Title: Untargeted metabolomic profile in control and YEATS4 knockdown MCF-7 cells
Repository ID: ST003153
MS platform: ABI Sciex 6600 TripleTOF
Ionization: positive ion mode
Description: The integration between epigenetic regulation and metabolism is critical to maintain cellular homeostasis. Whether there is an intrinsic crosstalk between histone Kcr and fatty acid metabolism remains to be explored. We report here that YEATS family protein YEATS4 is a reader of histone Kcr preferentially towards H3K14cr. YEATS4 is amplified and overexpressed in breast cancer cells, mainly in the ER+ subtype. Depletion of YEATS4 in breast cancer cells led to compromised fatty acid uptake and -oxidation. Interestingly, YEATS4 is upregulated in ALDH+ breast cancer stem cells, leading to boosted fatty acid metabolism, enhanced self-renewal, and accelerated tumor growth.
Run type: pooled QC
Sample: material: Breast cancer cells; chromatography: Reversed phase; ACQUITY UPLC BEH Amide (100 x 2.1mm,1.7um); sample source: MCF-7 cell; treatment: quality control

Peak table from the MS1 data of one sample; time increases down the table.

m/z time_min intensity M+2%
676.518 0.79 2.3e4 -
246.252 0.79 1.9e4 -
769.587 0.79 1.9e4 -
758.603 0.80 4.4e6 -
704.553 0.80 1.8e6 -
706.566 0.80 5.7e5 7
718.569 0.80 4.1e5 -
756.585 0.80 3.6e5 -
772.617 0.80 1.5e5 -
728.550 0.80 4.4e4 -
693.553 0.80 4.1e4 9
726.533 0.80 3.5e4 -
702.536 0.80 3.3e4 -
770.601 0.80 3.1e4 -
300.301 0.80 2.2e4 -
760.616 0.81 1.6e6 8
746.600 0.81 4.5e5 11
744.585 0.81 2.5e5 -
720.582 0.81 1.4e5 -
742.564 0.81 2.4e4 -
282.290 0.81 2.1e4 -
732.584 0.82 5.6e6 9
730.570 0.82 2.2e6 -
123.059 0.82 1.0e6 -
716.553 0.82 7.5e4 -
80.051 0.82 3.1e4 -
690.534 0.82 2.4e4 -
680.542 0.83 2.5e4 -
239.157 0.88 2.1e4 -
688.519 1.07 2.3e4 -
274.285 1.10 9.9e4 2
130.089 1.18 3.0e4 -
692.551 1.30 9.7e4 -
679.540 1.43 2.4e5 -
678.537 1.47 7.3e5 -
676.519 1.48 3.2e4 -
680.542 1.50 4.9e4 -
153.071 1.55 2.7e4 -
250.103 1.64 3.5e4 -
298.109 1.66 2.2e5 -
136.066 1.66 4.6e4 -
150.060 1.69 8.9e4 -
168.071 1.74 4.3e4 -
149.027 1.77 1.9e4 -
244.200 1.90 2.8e4 -
226.189 1.91 1.0e5 2
832.621 2.05 8.7e4 -
230.256 2.05 3.6e4 2
862.671 2.06 6.3e4 27
167.097 2.06 2.0e4 -
415.271 2.06 1.6e4 5
808.621 2.07 3.8e5 22
806.604 2.07 1.9e5 -
804.587 2.07 3.3e4 -
782.603 2.08 3.9e5 -
834.637 2.08 8.7e4 -
836.651 2.08 5.9e4 20
780.587 2.10 2.2e5 -
778.572 2.10 3.0e4 -
812.651 2.10 2.3e4 -
814.666 2.10 1.6e4 14
790.570 2.11 3.3e4 -
792.586 2.11 1.9e4 -
786.636 2.12 8.7e5 11
784.620 2.12 3.2e5 -
772.619 2.12 1.1e5 -
766.571 2.12 9.7e4 -
764.556 2.13 5.5e4 -
770.600 2.13 1.9e4 -
758.604 2.14 3.0e6 -
760.617 2.14 1.3e6 8
756.586 2.14 1.9e5 -
746.602 2.15 2.7e5 13
744.586 2.15 1.5e5 -
738.538 2.15 4.3e4 -
740.552 2.15 3.5e4 -
732.586 2.16 4.3e6 9
730.570 2.16 1.4e6 -
754.568 2.16 8.1e4 -
752.552 2.16 3.0e4 -
718.569 2.18 3.6e5 27
742.567 2.18 3.0e4 -
704.555 2.19 2.2e6 -
726.534 2.19 4.6e4 -
728.549 2.19 2.9e4 -
706.567 2.20 8.8e5 7
716.553 2.20 1.2e5 -
702.535 2.20 3.9e4 -
714.534 2.20 2.6e4 -
692.552 2.21 1.3e5 11
678.537 2.22 9.3e5 6
690.535 2.22 5.1e4 -
676.520 2.22 3.6e4 -
700.517 2.22 2.9e4 -
688.521 2.23 7.6e4 -
331.219 2.26 1.4e5 5
252.118 2.26 6.9e4 -
426.375 2.26 2.2e4 -
230.256 2.29 2.2e4 -
400.359 2.33 3.5e4 4
